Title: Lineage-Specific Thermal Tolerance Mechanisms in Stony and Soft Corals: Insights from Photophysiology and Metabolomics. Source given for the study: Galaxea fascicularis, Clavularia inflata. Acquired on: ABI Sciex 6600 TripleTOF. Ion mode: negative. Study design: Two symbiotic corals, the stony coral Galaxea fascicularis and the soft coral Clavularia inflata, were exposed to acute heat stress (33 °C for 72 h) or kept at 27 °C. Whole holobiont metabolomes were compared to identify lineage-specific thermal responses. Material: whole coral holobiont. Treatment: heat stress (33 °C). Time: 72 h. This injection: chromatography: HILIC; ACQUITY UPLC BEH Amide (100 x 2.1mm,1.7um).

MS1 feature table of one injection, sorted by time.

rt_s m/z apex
127 881.518 1.5e6
127 248.080 1.4e6
127 421.273 1.2e6
127 213.113 1.0e6
127 855.503 9.5e5
127 879.503 9.1e5
127 93.022 8.3e5
127 136.023 7.5e5
127 175.051 5.4e5
127 271.228 3.0e6
127 523.256 1.8e6
127 167.071 1.3e6
127 640.472 8.3e5
127 355.191 8.3e5
127 260.024 7.3e5
127 183.042 7.2e5
127 758.571 6.6e5
127 215.020 6.0e5
127 257.239 5.7e5
127 152.047 5.3e5
128 243.197 1.1e6
128 478.294 8.7e5
128 559.474 6.0e5
128 223.098 5.9e5
129 793.515 1.1e6
129 72.009 8.8e5
129 896.530 5.8e5
129 116.025 8.6e6
129 141.021 2.8e6
129 525.271 1.8e6
129 859.535 1.5e6
129 123.082 1.3e6
129 406.043 1.1e6
129 145.052 1.1e6
129 1018.531 8.1e5
129 898.628 5.3e5
129 394.024 5.1e5
130 135.020 9.5e6
130 89.015 7.4e6
130 108.020 5.0e6
130 142.041 1.6e6
130 115.030 1.3e6
130 171.030 9.1e5
130 80.034 7.0e5
130 774.544 5.5e5
131 408.040 6.7e6
131 814.606 2.3e6
131 125.024 1.1e6
131 263.023 8.9e5
131 766.488 7.6e5
131 74.004 7.4e5
131 561.179 6.8e5
131 831.588 5.5e5
131 796.591 1.4e6
131 620.431 1.1e6
131 110.940 1.0e6
131 161.036 8.7e5
131 103.017 6.3e5
131 764.562 5.8e5
131 692.201 5.6e5
132 215.033 8.2e5
132 76.970 7.6e5
132 708.197 7.1e5
132 484.277 6.5e5
132 786.510 5.8e5
133 726.214 2.7e6
133 208.048 2.0e6
133 303.073 9.8e5
133 857.606 9.0e5
133 294.120 7.9e5
133 794.515 5.8e5
133 309.135 7.6e6
133 233.013 3.3e6
133 969.524 2.0e6
133 311.296 8.5e5
133 172.007 8.4e5
133 822.529 6.9e5
133 405.192 6.0e5
133 789.525 5.4e5
134 523.474 1.3e6
134 540.285 9.4e5
134 155.071 8.4e5
134 522.274 7.7e5
134 521.458 7.4e5
134 211.098 7.3e5
134 140.035 6.3e5
134 834.568 6.1e5
134 146.036 5.4e5
135 164.002 4.6e6
135 493.190 1.3e6
135 88.015 7.1e5
135 967.509 7.0e5
135 173.047 6.2e5
135 481.258 7.5e6
135 497.325 1.0e6
135 758.541 8.8e5
135 138.031 8.6e5
135 510.462 7.7e5
135 253.217 7.0e5
135 227.202 6.5e5
135 144.020 6.4e5
135 148.015 6.3e5
135 507.442 6.2e5
135 140.010 5.5e5
135 824.567 5.5e5
135 867.596 5.4e5
135 581.300 5.4e5
135 163.026 5.2e5
136 347.186 3.4e6
136 242.176 2.9e6
136 798.612 2.5e6
136 495.442 1.5e6
136 537.489 1.2e6
136 172.958 1.1e6
136 289.181 8.7e5
136 85.008 8.6e5
136 901.546 8.3e5
136 699.496 8.0e5
136 159.068 7.2e5
136 902.613 6.6e5
137 190.018 5.7e6
137 297.066 2.7e6
137 898.545 2.5e6
137 188.398 2.2e6
137 841.588 1.5e6
137 93.046 6.8e5
137 1043.540 2.7e6
137 118.041 2.3e6
137 509.458 1.7e6
137 828.600 1.2e6
137 179.071 1.0e6
137 240.018 9.7e5
137 212.057 6.8e5
137 558.286 6.6e5
137 366.200 5.5e5
138 82.030 4.7e6
138 936.576 3.2e6
138 919.560 2.2e6
138 862.540 2.1e6
138 481.427 1.4e6
138 407.208 1.1e6
138 493.427 8.3e5
138 1085.553 6.9e5
138 120.032 6.6e5
138 153.031 6.5e5
138 329.176 6.2e5
139 930.610 1.0e7
139 913.595 6.1e6
139 856.569 3.4e6
139 811.516 2.0e6
139 812.519 1.7e6
139 983.575 1.1e6
139 756.555 7.8e5
139 758.572 6.5e5
139 697.482 5.5e5
139 183.103 7.4e6
139 277.108 5.9e5
140 353.233 5.6e6
140 1017.522 2.1e6
140 478.294 6.7e5
140 175.051 5.2e5
141 735.535 4.1e6
141 830.585 2.1e6
141 880.618 1.5e6
141 892.609 1.5e6
141 833.587 9.3e5
141 832.590 8.7e5
141 784.514 8.7e5
141 494.362 8.2e5
141 674.478 7.6e5
141 279.124 6.9e5
141 852.615 5.0e6
141 794.609 4.7e6
141 778.576 4.4e6
141 794.570 3.6e6
141 851.592 3.5e6
141 857.601 3.5e6
141 866.590 3.4e6
141 105.046 3.2e6
141 835.600 3.0e6
141 95.025 2.8e6
141 774.546 2.7e6
141 864.624 1.9e6
141 94.960 1.5e6
141 898.629 1.5e6
141 165.092 1.4e6
141 86.733 1.1e6
141 93.069 9.4e5
141 159.043 8.6e5
141 95.071 8.5e5
142 997.556 9.0e6
142 823.599 8.3e6
142 868.606 5.7e6
142 303.233 5.6e6
142 864.576 5.6e6
142 790.538 4.7e6
142 746.515 3.7e6
142 847.560 3.3e6
142 764.561 2.5e6
142 709.517 2.4e6
142 849.574 2.3e6
142 83.395 2.1e6
142 354.237 1.4e6
142 238.012 1.0e6
142 322.094 1.0e6
142 83.506 9.8e5
142 84.009 9.3e5
142 98.976 7.9e5
143 823.559 5.1e6
143 776.561 3.3e6
143 792.556 2.9e6
143 157.052 2.5e6
143 463.284 2.1e6
143 708.508 1.9e6
143 707.502 1.8e6
143 807.566 1.7e6
143 734.515 1.7e6
143 543.281 1.2e6
143 762.545 9.0e5
143 208.063 8.5e5
143 184.106 8.2e5
143 173.058 8.0e5
143 187.026 5.8e5
143 840.575 6.6e6
143 722.515 6.5e6
143 159.103 5.5e6
143 739.515 4.7e6
143 720.499 3.1e6
143 248.080 2.6e6
143 541.266 2.0e6
143 327.233 1.8e6
143 133.052 1.5e6
143 798.594 1.5e6
143 834.565 1.3e6
143 921.561 1.3e6
143 437.339 1.2e6
143 192.031 1.0e6
143 902.612 1.0e6
143 861.587 9.6e5
143 175.026 7.5e5
143 781.557 7.4e5
144 788.522 1.9e6
144 97.041 1.5e6
144 838.562 1.3e6
144 481.293 1.2e6
144 469.294 1.2e6
144 783.571 1.0e6
144 211.098 8.6e5
144 123.056 5.7e5
145 770.571 9.5e6
145 768.552 4.8e6
145 828.602 4.2e6
145 825.576 3.8e6
145 969.522 3.7e6
145 780.522 3.3e6
145 808.587 2.2e6
145 831.588 1.5e6
145 884.605 1.4e6
145 180.030 8.3e5
145 674.480 7.4e5
145 724.531 4.7e6
145 762.507 3.4e6
145 726.548 3.3e6
145 738.544 1.8e6
145 728.561 1.7e6
145 688.456 1.6e6
145 197.032 1.6e6
145 358.177 1.1e6
145 111.009 9.5e5
145 692.452 8.1e5
145 94.030 7.7e5
145 107.044 7.7e5
145 393.192 7.7e5
146 664.420 2.9e6
146 697.479 2.2e6
146 129.019 2.2e6
146 758.571 2.1e6
146 177.041 1.9e6
146 699.491 1.8e6
146 700.499 1.4e6
146 704.452 1.4e6
146 634.410 1.3e6
146 671.466 1.3e6
146 803.595 1.2e6
146 819.553 1.2e6
146 832.607 1.2e6
146 822.572 1.1e6
147 814.560 2.6e6
147 756.555 2.5e6
147 804.576 2.4e6
147 797.547 2.0e6
147 698.486 1.8e6
147 132.057 1.0e6
147 673.482 9.9e5
147 669.414 8.9e5
147 712.530 8.8e5
147 409.308 8.6e5
147 124.040 7.6e5
147 738.508 3.2e6
147 115.051 2.5e6
147 698.518 1.9e6
147 790.563 1.7e6
147 696.500 1.3e6
147 730.539 1.2e6
147 86.001 1.1e6
147 736.492 1.1e6
147 147.031 9.7e5
147 145.016 7.2e5
147 174.043 7.0e5
148 740.523 5.0e6
148 870.625 4.9e6
148 796.587 3.7e6
148 535.305 3.6e6
148 85.030 3.2e6
148 716.524 2.1e6
148 725.514 1.6e6
148 773.545 1.4e6
148 89.024 1.2e6
148 780.555 8.6e5
148 94.013 7.7e5
148 787.513 7.5e5
148 117.046 6.9e5
148 464.287 6.3e5
148 730.575 6.1e5
148 419.257 5.8e5
148 587.504 5.6e5
149 97.030 4.9e6
149 856.605 1.8e6
149 900.598 1.5e6
149 718.539 1.4e6
149 250.095 1.2e6
149 775.560 1.1e6
149 200.057 1.1e6
149 497.325 9.6e5
149 907.541 9.1e5
149 583.316 7.9e5
149 770.196 7.3e5
149 87.009 7.4e6
149 796.513 3.7e6
149 159.030 3.3e6
149 581.300 3.2e6
149 792.578 1.6e6
149 185.011 1.6e6
149 752.522 1.2e6
149 826.560 1.1e6
149 883.584 9.5e5
149 289.181 9.5e5
149 136.023 6.8e5
149 639.379 6.5e5
149 73.030 6.1e5
149 337.166 5.9e5
150 559.473 1.6e6
150 193.087 1.2e6
150 246.008 9.8e5
150 937.586 9.0e5
150 453.265 8.6e5
150 164.047 7.3e5
150 319.155 6.7e5
151 113.024 6.6e6
151 99.009 2.1e6
151 119.036 1.9e6
151 1085.552 1.6e6
151 183.016 1.5e6
151 155.021 1.3e6
151 195.103 1.2e6
151 714.510 9.5e5
151 73.041 8.3e5
151 112.040 8.2e5
151 265.147 7.2e5
151 76.970 6.7e5
151 95.014 6.6e5
151 725.211 5.9e6
151 886.620 4.2e6
151 812.582 3.0e6
151 415.146 2.9e6
151 798.527 2.6e6
151 810.565 1.7e6
151 302.221 1.5e6
151 547.474 1.1e6
151 798.568 1.0e6
151 796.550 1.0e6
151 449.231 9.9e5
151 571.473 9.5e5
151 327.233 8.9e5
151 154.948 7.4e5
151 713.025 7.3e5
151 863.495 7.3e5
151 943.543 7.3e5
151 97.004 7.1e5
151 915.561 6.5e5
151 146.036 6.2e5
151 273.186 5.9e5
151 115.004 5.8e5
151 117.029 5.3e5
152 228.161 3.5e6
152 93.029 2.1e6
152 991.569 1.6e6
152 437.268 1.3e6
152 872.604 1.2e6
152 134.047 1.0e6
